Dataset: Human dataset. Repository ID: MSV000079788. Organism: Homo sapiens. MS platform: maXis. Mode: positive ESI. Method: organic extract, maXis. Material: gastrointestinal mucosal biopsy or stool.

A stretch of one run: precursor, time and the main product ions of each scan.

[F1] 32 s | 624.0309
M/Z, Height (%)
622.028, 100
540.005, 12
477.988, 5
558.014, 4
475.992, 4
393.969, 3
624.032, 3
455.987, 3
413.976, 2

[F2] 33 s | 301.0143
M/Z, Height (%)
186.089, 100
221.058, 49
185.081, 44
108.067, 19
223.055, 18
204.031, 14
187.091, 10
107.060, 10
219.042, 9
169.063, 8
170.069, 7
206.029, 7
222.061, 6
159.077, 4
220.041, 4
109.070, 3
168.054, 3
166.082, 3
205.031, 3
130.064, 3
146.074, 3
155.005, 2

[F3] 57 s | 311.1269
M/Z, Height (%)
198.042, 100
216.053, 52
152.037, 43
198.095, 43
170.047, 42
114.089, 29
188.057, 23
299.101, 22
281.092, 19
150.055, 16
283.086, 11
217.057, 10
196.018, 10
159.060, 10
234.064, 10
298.109, 9
200.003, 8
300.105, 7
186.022, 7
136.077, 7
301.135, 7
282.096, 6

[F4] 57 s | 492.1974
M/Z, Height (%)
172.043, 100
190.054, 88
285.127, 72
283.131, 49
379.112, 48
208.065, 40
303.138, 40
284.041, 38
266.030, 37
302.052, 32
265.122, 26
397.123, 26
170.050, 15
301.142, 13
152.037, 12
380.116, 11
173.045, 8
284.133, 8
266.125, 7
285.046, 7
286.129, 6
265.983, 5

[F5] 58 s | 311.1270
M/Z, Height (%)
198.043, 100
216.054, 75
170.048, 62
299.103, 48
152.038, 47
114.090, 43
281.095, 34
159.060, 29
150.057, 22
188.060, 17
186.021, 17
198.092, 16
204.031, 13
199.047, 13
234.066, 12
282.094, 9
171.047, 9
187.023, 9
115.093, 7
280.089, 7
217.055, 7
209.090, 6

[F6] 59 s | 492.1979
M/Z, Height (%)
172.043, 100
190.054, 63
283.132, 61
285.128, 56
266.029, 41
303.138, 39
284.041, 37
265.119, 37
302.052, 35
208.066, 34
379.115, 30
397.125, 20
152.037, 12
170.047, 12
284.134, 10
286.129, 10
301.142, 10
266.124, 9
304.143, 9
285.042, 9
188.057, 8
265.987, 6

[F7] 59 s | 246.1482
M/Z, Height (%)
151.074, 100
136.073, 71
170.047, 57
152.037, 54
133.064, 36
142.069, 35
188.060, 31
160.079, 20
153.073, 13
206.068, 13
96.078, 10
114.090, 10
199.112, 7
189.061, 6
150.024, 6
153.042, 5
171.051, 5
125.040, 4
130.049, 4
150.994, 4
188.091, 4
112.053, 4

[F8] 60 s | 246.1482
M/Z, Height (%)
151.074, 100
136.072, 80
170.048, 71
152.037, 60
142.070, 47
133.064, 34
160.080, 33
188.058, 31
114.090, 22
206.067, 9
96.081, 8
186.018, 7
190.109, 6
153.069, 6
150.026, 6
199.115, 6
171.052, 5
132.101, 5
153.041, 5
142.030, 5
189.066, 5
146.062, 4

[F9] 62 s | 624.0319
M/Z, Height (%)
622.029, 100
540.004, 12
477.987, 5
558.015, 4
475.992, 3
393.970, 3
624.033, 3
455.986, 2
413.975, 2

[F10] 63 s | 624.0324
M/Z, Height (%)
622.029, 100
540.005, 12
477.988, 5
558.014, 5
393.969, 4
455.986, 3
475.993, 3
331.953, 3
413.977, 2
624.031, 2

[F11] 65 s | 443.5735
M/Z, Height (%)
300.107, 100
282.095, 98
214.014, 78
299.105, 50
283.094, 49
281.095, 45
232.024, 45
301.107, 43
215.020, 43
170.027, 40
233.043, 28
285.090, 28
171.029, 23
216.039, 23
190.016, 22
328.111, 21
142.018, 20
172.045, 20
327.096, 19
253.084, 18
305.118, 18
98.973, 17

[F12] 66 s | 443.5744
M/Z, Height (%)
300.106, 100
301.103, 57
299.102, 56
215.030, 53
283.096, 52
282.096, 47
214.016, 41
172.043, 33
170.027, 32
251.055, 30
281.092, 30
232.026, 29
188.024, 27
171.026, 27
285.088, 26
328.104, 24
233.042, 19
298.098, 18
142.020, 15
305.122, 15
190.058, 14
170.050, 14

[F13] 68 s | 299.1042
M/Z, Height (%)
151.074, 100
142.069, 55
170.048, 37
114.091, 26
188.058, 20
160.079, 19
213.080, 18
133.065, 17
152.036, 17
186.005, 17
187.027, 16
138.973, 15
185.038, 13
213.009, 13
129.073, 11
299.104, 11
265.120, 11
143.067, 10
200.004, 10
138.960, 10
202.989, 9
195.036, 9

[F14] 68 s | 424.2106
M/Z, Height (%)
198.043, 100
216.054, 67
311.128, 22
234.065, 15
217.056, 8
170.048, 8
199.045, 6
152.037, 5
312.129, 4
329.137, 3
188.058, 2

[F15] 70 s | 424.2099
M/Z, Height (%)
198.043, 100
216.054, 88
311.126, 22
234.064, 20
199.047, 7
170.047, 7
152.037, 6
188.059, 6
217.057, 5
329.137, 4
312.129, 4
206.067, 3
200.042, 3
235.068, 2

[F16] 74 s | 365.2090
M/Z, Height (%)
262.139, 100
185.165, 62
130.086, 61
284.124, 57
129.100, 45
147.113, 43
157.096, 39
209.094, 34
185.091, 33
169.096, 31
333.176, 29
228.871, 28
167.077, 28
158.103, 27
256.131, 27
141.101, 27
238.116, 25
206.023, 25
159.073, 24
151.084, 22
245.114, 22
213.156, 21

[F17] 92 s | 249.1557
M/Z, Height (%)
136.072, 100
115.959, 32
137.077, 25
146.061, 18
175.116, 16
143.098, 11
118.067, 10
114.965, 9
123.081, 9
231.020, 9
120.082, 9
190.099, 9
140.108, 9
140.992, 9
95.048, 9
208.945, 9
158.093, 8
113.965, 8
146.100, 8
152.043, 7
178.930, 7
99.988, 7

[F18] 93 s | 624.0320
M/Z, Height (%)
622.028, 100
540.005, 12
477.988, 5
558.015, 4
393.970, 3
475.992, 3
455.986, 3
624.031, 2
413.975, 2
415.971, 2

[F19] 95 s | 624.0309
M/Z, Height (%)
622.029, 100
540.004, 11
477.987, 5
558.015, 4
393.968, 3
455.985, 3
475.991, 2
624.031, 2

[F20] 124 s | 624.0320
M/Z, Height (%)
622.028, 100
540.004, 13
477.987, 6
558.013, 4
475.992, 4
393.970, 3
455.985, 2
415.972, 2
624.032, 2
413.976, 2

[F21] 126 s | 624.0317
M/Z, Height (%)
622.029, 100
540.004, 11
477.986, 5
558.014, 4
475.992, 3
455.986, 3
393.969, 3
624.031, 2
415.971, 2

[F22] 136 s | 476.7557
M/Z, Height (%)
110.071, 100
237.133, 94
166.060, 84
251.148, 76
223.156, 57
147.112, 49
258.144, 49
130.084, 46
164.117, 42
276.155, 38
220.105, 36
209.138, 35
356.143, 35
427.220, 34
199.105, 33
387.180, 32
129.101, 32
350.216, 29
290.161, 27
238.131, 24
227.100, 24
352.197, 23

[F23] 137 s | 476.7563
M/Z, Height (%)
110.071, 100
166.059, 98
129.102, 61
237.133, 61
276.156, 56
209.139, 52
223.153, 46
227.100, 46
199.108, 41
258.143, 39
147.111, 38
290.160, 33
240.135, 32
352.191, 31
220.107, 30
130.085, 29
427.725, 28
356.145, 28
195.073, 27
164.117, 26
171.112, 25
209.088, 25

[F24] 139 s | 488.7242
M/Z, Height (%)
120.080, 100
255.143, 49
343.204, 23
177.101, 22
129.066, 21
458.230, 19
276.135, 17
175.120, 14
216.140, 12
217.129, 11
273.166, 11
277.145, 10
185.092, 10
288.079, 9
190.055, 8
143.120, 8
272.169, 8
173.127, 8
195.092, 8
129.101, 8
199.103, 8
201.085, 8

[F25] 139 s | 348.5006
M/Z, Height (%)
136.073, 100
104.047, 79
146.058, 72
143.081, 64
240.151, 64
152.033, 54
195.072, 54
206.061, 54
263.090, 54
130.089, 53
177.107, 52
188.069, 52
248.127, 51
110.023, 51
147.039, 51
331.214, 51
331.674, 50
202.120, 49
181.063, 49
253.906, 48
119.046, 46
223.160, 46

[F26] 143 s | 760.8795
M/Z, Height (%)
342.129, 100
413.164, 71
240.132, 66
541.296, 44
169.095, 43
360.137, 39
444.242, 38
431.174, 31
241.081, 25
311.170, 23
324.120, 22
213.086, 22
343.130, 21
677.950, 19
316.111, 19
259.092, 19
612.331, 18
545.797, 17
337.185, 16
361.141, 15
414.168, 14
298.141, 14

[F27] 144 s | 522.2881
M/Z, Height (%)
185.163, 100
213.159, 80
372.691, 44
129.101, 43
169.094, 43
141.100, 42
211.143, 41
157.094, 32
130.050, 30
198.083, 30
244.167, 30
226.121, 29
185.088, 29
226.158, 29
372.160, 28
120.078, 27
398.204, 26
186.164, 25
301.154, 24
311.137, 23
139.084, 22
219.096, 21

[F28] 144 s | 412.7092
M/Z, Height (%)
237.134, 100
166.061, 64
110.070, 52
350.218, 40
209.139, 39
220.108, 36
130.050, 30
251.148, 28
138.066, 20
164.119, 20
102.053, 19
141.102, 19
129.103, 18
136.074, 18
223.147, 17
104.056, 16
147.109, 16
140.082, 15
380.188, 15
241.080, 15
241.110, 15
179.105, 14

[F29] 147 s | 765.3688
M/Z, Height (%)
765.373, 100
110.070, 95
209.101, 54
337.199, 47
651.810, 42
408.234, 31
365.190, 28
181.108, 24
111.072, 24
238.132, 22
436.228, 22
175.117, 21
147.072, 20
337.160, 19
488.282, 19
249.133, 19
157.098, 19
176.120, 18
652.309, 18
164.114, 17
182.129, 17
228.137, 17

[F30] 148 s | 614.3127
M/Z, Height (%)
556.343, 100
131.118, 100
242.149, 97
339.199, 64
129.103, 61
218.148, 59
155.083, 50
346.201, 43
313.185, 42
329.184, 39
225.120, 37
183.147, 35
328.110, 34
253.165, 33
385.137, 33
426.162, 33
175.117, 32
154.096, 32
381.138, 31
201.122, 30
228.134, 29
296.164, 29

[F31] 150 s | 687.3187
M/Z, Height (%)
261.143, 100
148.059, 91
521.733, 64
365.191, 46
436.229, 45
337.197, 40
622.290, 39
201.087, 37
522.233, 37
209.102, 32
136.074, 30
157.133, 29
102.054, 27
185.127, 27
110.071, 27
421.691, 26
493.249, 25
443.212, 21
557.750, 21
173.090, 19
408.234, 19
266.122, 18

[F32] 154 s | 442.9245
M/Z, Height (%)
129.102, 100
344.191, 89
217.081, 61
189.085, 52
248.158, 45
171.112, 40
316.195, 40
159.091, 35
175.117, 34
182.128, 33
243.129, 32
120.080, 32
330.165, 32
187.144, 31
212.101, 31
136.075, 27
173.127, 26
169.095, 26
270.143, 26
169.135, 25
237.132, 25
201.085, 23

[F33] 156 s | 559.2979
M/Z, Height (%)
201.117, 100
129.100, 58
313.161, 57
510.268, 51
173.124, 48
141.102, 39
155.082, 39
226.154, 38
120.078, 37
229.114, 34
101.070, 33
243.102, 33
139.005, 31
284.160, 30
237.125, 29
357.207, 28
183.145, 27
214.154, 27
240.135, 26
197.126, 25
244.131, 25
411.128, 24

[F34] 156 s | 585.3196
M/Z, Height (%)
230.072, 100
129.099, 43
230.145, 41
300.187, 37
213.046, 22
169.093, 20
185.051, 19
212.064, 19
313.157, 19
231.076, 18
242.142, 15
202.079, 14
186.082, 14
343.153, 14
187.102, 14
141.099, 13
120.079, 12
279.161, 12
215.135, 12
298.132, 12
529.328, 12
159.076, 11

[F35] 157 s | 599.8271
M/Z, Height (%)
127.083, 100
313.155, 84
147.111, 83
155.078, 78
492.281, 75
248.155, 73
141.061, 66
217.080, 65
198.085, 65
240.089, 63
129.100, 52
492.787, 50
258.140, 50
169.131, 48
243.128, 47
181.078, 45
330.159, 39
171.110, 37
526.282, 37
413.194, 35
474.316, 35
294.172, 35

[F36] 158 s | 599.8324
M/Z, Height (%)
120.078, 100
171.109, 64
313.157, 54
441.759, 51
143.116, 47
441.252, 43
129.100, 42
298.169, 40
185.087, 39
217.079, 38
136.074, 35
217.127, 34
314.154, 34
200.134, 31
514.804, 30
284.113, 29
344.187, 29
169.092, 29
339.161, 28
492.777, 28
293.130, 27
163.067, 27

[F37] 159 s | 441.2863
M/Z, Height (%)
244.163, 100
129.099, 96
147.113, 65
131.116, 65
299.165, 50
171.110, 43
155.078, 39
242.144, 38
281.155, 35
226.145, 34
181.082, 34
143.117, 32
284.192, 32
357.247, 32
130.085, 30
439.221, 30
120.081, 29
183.144, 28
211.145, 27
282.143, 26
138.036, 25
182.092, 25

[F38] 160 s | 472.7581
M/Z, Height (%)
428.250, 100
143.114, 64
197.122, 62
429.255, 47
242.144, 46
158.090, 45
169.128, 43
331.205, 42
175.114, 39
129.098, 37
231.108, 36
171.106, 34
120.077, 34
110.068, 32
232.136, 31
173.123, 30
314.173, 30
217.123, 28
245.124, 28
186.087, 27
188.133, 27
173.089, 25

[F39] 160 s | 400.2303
M/Z, Height (%)
120.078, 100
173.123, 44
143.114, 40
185.087, 32
255.139, 31
272.163, 29
212.134, 24
157.094, 24
167.077, 22
171.107, 21
115.084, 20
175.114, 18
201.118, 15
158.089, 14
197.098, 14
116.068, 14
392.734, 13
103.051, 12
252.162, 12
211.089, 11
313.186, 11
296.164, 11

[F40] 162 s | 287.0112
M/Z, Height (%)
108.042, 100
156.008, 77
92.047, 20
130.013, 12
109.044, 9
157.011, 9
158.004, 9
132.010, 8
184.069, 3
93.049, 2

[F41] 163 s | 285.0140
M/Z, Height (%)
108.041, 100
156.007, 82
92.046, 16
130.013, 14
157.009, 7
109.044, 6
132.009, 4
158.002, 3

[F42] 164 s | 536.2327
M/Z, Height (%)
237.116, 100
120.078, 96
156.006, 93
136.071, 78
110.067, 67
235.110, 56
238.120, 51
285.012, 47
251.116, 32
174.087, 30
147.072, 25
192.096, 24
195.080, 24
198.080, 23
207.117, 22
287.010, 22
166.056, 21
219.110, 19
328.188, 19
215.133, 18
212.109, 17
265.108, 17

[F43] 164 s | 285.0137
M/Z, Height (%)
108.041, 100
156.007, 96
92.046, 21
130.012, 17
109.043, 7
157.009, 6
132.009, 3
158.002, 3
184.068, 2

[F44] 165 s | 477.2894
M/Z, Height (%)
284.115, 100
199.173, 77
227.168, 55
155.077, 47
397.196, 28
256.119, 22
147.108, 21
183.143, 19
129.099, 19
440.231, 19
130.082, 17
300.145, 17
218.142, 17
307.664, 16
200.177, 15
171.101, 14
331.224, 14
127.082, 14
157.096, 13
369.202, 13
187.065, 12
200.096, 12

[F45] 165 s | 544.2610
M/Z, Height (%)
156.005, 100
285.011, 96
120.076, 83
203.109, 68
267.106, 52
282.134, 47
287.006, 43
129.098, 40
446.246, 40
248.151, 37
313.154, 35
147.109, 35
108.040, 34
227.177, 31
174.054, 28
341.146, 27
215.132, 27
184.069, 27
171.110, 26
408.177, 25
295.101, 25
512.251, 24

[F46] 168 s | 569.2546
M/Z, Height (%)
237.116, 100
129.100, 45
120.078, 42
279.111, 38
235.110, 35
136.071, 34
397.669, 30
101.067, 28
110.068, 28
343.160, 25
265.111, 23
217.129, 21
201.118, 21
192.095, 20
166.055, 20
313.153, 19
311.137, 18
229.112, 18
497.197, 18
215.130, 17
155.005, 17
170.087, 17

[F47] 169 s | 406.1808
M/Z, Height (%)
110.069, 100
235.111, 96
303.132, 71
237.111, 64
136.071, 61
285.132, 57
141.060, 57
137.041, 56
146.058, 52
207.116, 52
226.110, 51
166.056, 50
295.097, 50
123.075, 49
166.084, 48
161.092, 48
220.098, 48
209.077, 46
235.883, 45
400.186, 45
239.139, 45
187.081, 44

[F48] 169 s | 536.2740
M/Z, Height (%)
251.118, 100
120.079, 68
206.096, 48
446.254, 47
248.157, 27
279.112, 24
104.051, 20
181.094, 19
147.110, 16
252.121, 15
349.202, 14
199.104, 14
171.110, 13
233.161, 13
132.078, 12
282.142, 12
130.063, 12
129.099, 11
207.108, 11
230.147, 10
158.093, 9
300.154, 9

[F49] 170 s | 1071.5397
M/Z, Height (%)
1071.539, 100
446.252, 73
447.261, 25
248.156, 21
608.279, 17
594.322, 13
461.215, 12
359.198, 12
428.282, 12
593.316, 12
709.310, 12
79.997, 11
269.122, 11
426.168, 11
428.244, 11
169.134, 11
314.130, 11
646.279, 11
354.158, 10
705.329, 10
1069.515, 10
629.222, 10

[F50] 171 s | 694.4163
M/Z, Height (%)
185.165, 100
213.161, 87
329.159, 33
227.104, 31
531.798, 31
129.104, 27
155.081, 25
254.149, 18
390.165, 18
199.109, 17
387.197, 17
490.268, 16
231.170, 16
326.245, 15
466.251, 15
283.175, 14
214.164, 14
355.160, 13
532.296, 11
278.119, 11
169.095, 11
458.241, 11

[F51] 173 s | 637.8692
M/Z, Height (%)
227.178, 100
199.181, 57
116.072, 43
136.074, 41
184.077, 35
353.188, 33
260.108, 32
213.161, 32
602.031, 31
326.245, 27
283.128, 26
183.111, 23
169.100, 23
357.165, 23
104.053, 23
229.117, 23
120.080, 22
199.146, 22
310.178, 22
185.164, 22
389.154, 22
296.196, 22

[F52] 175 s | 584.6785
M/Z, Height (%)
215.136, 100
147.107, 75
197.127, 55
155.079, 51
185.087, 43
201.120, 35
173.126, 32
129.102, 31
229.149, 30
353.170, 29
184.070, 29
327.213, 28
383.692, 28
367.150, 26
129.061, 26
211.142, 25
427.208, 24
136.074, 23
327.174, 23
315.166, 22
313.178, 22
382.199, 21

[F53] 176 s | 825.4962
M/Z, Height (%)
486.249, 100
284.120, 49
397.204, 44
487.252, 30
227.173, 23
599.332, 18
623.366, 16
825.495, 15
369.208, 12
300.149, 12
199.179, 11
398.205, 8
736.448, 8
155.081, 7
510.287, 7
488.252, 7
624.369, 7
256.128, 7
340.249, 6
285.120, 5
600.336, 5
468.243, 5

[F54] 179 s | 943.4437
M/Z, Height (%)
318.161, 100
279.112, 27
461.213, 26
199.104, 23
251.117, 21
465.225, 20
608.280, 18
943.442, 17
626.288, 16
348.131, 16
479.224, 16
392.194, 14
495.197, 13
330.175, 13
319.165, 12
609.285, 10
580.285, 8
598.294, 8
513.208, 7
627.292, 7
221.111, 7
300.150, 7

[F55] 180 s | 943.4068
M/Z, Height (%)
318.148, 100
461.196, 47
251.105, 35
279.101, 28
392.177, 25
608.257, 24
199.097, 20
120.073, 20
465.208, 19
598.274, 19
479.202, 18
495.176, 17
626.267, 16
203.093, 16
221.101, 15
282.131, 15
300.139, 15
319.153, 15
599.273, 14
466.207, 13
348.119, 13
463.189, 11

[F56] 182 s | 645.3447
M/Z, Height (%)
244.156, 100
229.145, 93
212.095, 56
186.078, 52
299.118, 39
325.176, 29
351.162, 27
188.094, 27
200.095, 27
183.141, 23
284.182, 23
287.134, 23
622.016, 23
110.065, 23
385.202, 23
102.050, 23
286.165, 23
565.801, 22
461.234, 22
509.267, 21
147.106, 21
257.115, 20

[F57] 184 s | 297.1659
M/Z, Height (%)
238.000, 100
207.989, 68
239.996, 35
105.066, 34
179.993, 31
198.004, 26
209.986, 24
181.083, 21
224.100, 20
133.061, 19
153.018, 18
237.112, 18
114.090, 16
123.040, 14
136.090, 14
182.025, 14
117.038, 13
172.086, 13
97.072, 12
168.045, 12
111.014, 12
221.063, 12

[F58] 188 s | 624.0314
M/Z, Height (%)
622.028, 100
540.005, 13
477.988, 5
558.015, 4
393.970, 3
455.985, 3
624.031, 3
475.991, 3
413.976, 2

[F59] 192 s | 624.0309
M/Z, Height (%)
622.028, 100
540.004, 13
477.987, 5
558.015, 4
393.968, 3
475.991, 3
455.986, 3
624.029, 2
415.970, 2
331.952, 2
413.974, 2

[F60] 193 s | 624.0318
M/Z, Height (%)
622.029, 100
540.004, 12
477.988, 4
558.015, 3
393.970, 3
455.985, 3
475.993, 2
624.031, 2
415.971, 2
